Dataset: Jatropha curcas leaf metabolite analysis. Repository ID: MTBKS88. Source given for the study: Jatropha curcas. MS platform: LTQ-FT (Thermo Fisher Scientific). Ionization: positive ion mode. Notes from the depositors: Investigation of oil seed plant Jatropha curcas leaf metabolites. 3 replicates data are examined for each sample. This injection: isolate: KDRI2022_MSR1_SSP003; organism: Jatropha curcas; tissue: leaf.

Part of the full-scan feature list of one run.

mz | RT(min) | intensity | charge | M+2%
206.886 | 5.53 | 3.3e4 | - | -
544.730 | 5.53 | 3.3e4 | - | -
862.605 | 5.53 | 3.0e4 | - | -
292.846 | 5.53 | 3.0e4 | - | -
710.655 | 5.53 | 3.0e4 | - | -
696.679 | 5.53 | 2.9e4 | - | -
647.237 | 5.59 | 2.8e4 | 1 | -
1139.653 | 5.62 | 5.9e4 | 1 | 29
304.151 | 5.65 | 3.8e4 | - | -
235.181 | 5.67 | 4.5e4 | 1 | -
235.181 | 5.75 | 5.0e4 | - | -
1123.679 | 5.78 | 4.2e4 | 1 | 24
271.188 | 5.78 | 2.7e4 | 1 | -
376.038 | 5.80 | 8.0e4 | 1 | -
439.143 | 6.08 | 1.6e5 | - | -
564.214 | 6.08 | 8.3e4 | 1 | -
434.187 | 6.08 | 5.8e4 | 1 | -
439.129 | 6.08 | 2.8e4 | 1 | -
309.998 | 6.19 | 4.4e4 | 1 | 33
290.076 | 6.19 | 3.2e4 | 2 | -
380.108 | 6.19 | 3.1e4 | 2 | -
235.177 | 6.19 | 3.1e4 | - | -
380.032 | 6.19 | 2.9e4 | - | -
625.276 | 6.19 | 2.3e4 | - | -
489.076 | 6.22 | 6.4e4 | 1 | -
383.116 | 6.22 | 3.7e4 | 1 | -
325.114 | 6.24 | 7.2e4 | - | -
527.159 | 6.29 | 1.5e5 | 1 | -
376.038 | 6.29 | 1.3e5 | - | -
522.203 | 6.29 | 8.7e4 | 1 | -
308.001 | 6.29 | 5.4e4 | 1 | 79
813.184 | 6.35 | 3.0e4 | - | -
365.105 | 6.37 | 4.8e5 | - | -
619.206 | 6.37 | 1.2e5 | 1 | -
235.181 | 6.37 | 7.7e4 | 1 | -
614.251 | 6.37 | 4.4e4 | - | -
381.080 | 6.37 | 3.1e4 | - | -
277.090 | 6.37 | 2.9e4 | - | -
272.134 | 6.40 | 4.7e4 | - | -
325.113 | 6.43 | 8.8e4 | - | -
702.254 | 6.43 | 8.4e4 | 1 | -
685.241 | 6.43 | 5.9e4 | 1 | -
1386.500 | 6.43 | 4.9e4 | 1 | -
1044.354 | 6.43 | 3.2e4 | 1 | -
351.134 | 6.43 | 2.5e4 | - | -
360.150 | 6.47 | 6.7e5 | 1 | 3
702.267 | 6.47 | 4.1e5 | 1 | 7
1044.384 | 6.47 | 2.1e5 | 1 | 12
360.141 | 6.47 | 1.5e5 | 1 | 3
702.234 | 6.47 | 8.7e4 | 1 | 11
360.147 | 6.47 | 8.5e4 | 1 | 23
1046.331 | 6.47 | 7.2e4 | 2 | -
1391.455 | 6.47 | 4.2e4 | 1 | 23
235.177 | 6.47 | 3.3e4 | - | -
1217.389 | 6.47 | 3.2e4 | 2 | -
1044.313 | 6.47 | 3.0e4 | 1 | -
343.124 | 6.47 | 2.9e4 | - | -
351.125 | 6.47 | 2.5e4 | - | -
707.223 | 6.50 | 6.0e5 | 1 | 7
365.106 | 6.50 | 4.6e5 | 1 | 2
1049.340 | 6.50 | 1.5e5 | 1 | 12
704.214 | 6.50 | 1.3e5 | 2 | -
707.189 | 6.50 | 1.1e5 | 1 | 8
365.096 | 6.50 | 9.7e4 | 1 | -
875.273 | 6.50 | 6.6e4 | 2 | -
365.110 | 6.50 | 5.9e4 | - | -
353.602 | 6.50 | 2.7e4 | - | -
533.156 | 6.54 | 1.4e5 | 2 | -
235.181 | 6.54 | 6.2e4 | - | -
362.097 | 6.54 | 5.7e4 | 2 | -
769.193 | 6.54 | 3.0e4 | - | -
607.266 | 6.54 | 2.4e4 | - | -
579.151 | 6.64 | 2.8e4 | - | -
479.134 | 6.67 | 2.9e4 | - | -
235.180 | 6.69 | 4.8e4 | - | -
615.145 | 6.69 | 2.9e4 | 1 | -
404.108 | 6.72 | 6.3e4 | 2 | -
324.071 | 6.72 | 4.4e4 | 2 | -
380.032 | 6.72 | 3.4e4 | - | -
500.140 | 6.72 | 2.6e4 | - | -
439.106 | 6.72 | 2.5e4 | - | -
247.042 | 6.72 | 2.5e4 | - | -
420.103 | 6.75 | 4.7e4 | 2 | -
380.032 | 6.80 | 2.8e4 | - | -
471.096 | 6.83 | 5.4e4 | 1 | -
746.330 | 6.85 | 5.4e4 | 1 | -
247.043 | 6.88 | 2.8e4 | - | -
235.181 | 6.93 | 4.3e4 | - | -
309.999 | 6.96 | 2.8e4 | - | -
376.038 | 7.18 | 9.8e4 | 1 | -
380.032 | 7.18 | 3.2e4 | - | -
271.188 | 7.20 | 2.3e4 | 1 | -
235.181 | 7.41 | 5.9e4 | - | -
235.181 | 7.64 | 6.4e4 | - | -
308.001 | 7.64 | 4.7e4 | - | -
309.998 | 7.64 | 4.1e4 | - | -
441.019 | 7.64 | 3.9e4 | - | -
376.038 | 7.67 | 1.2e5 | - | -
378.035 | 7.67 | 1.1e5 | 1 | -
378.025 | 7.67 | 2.3e4 | - | -
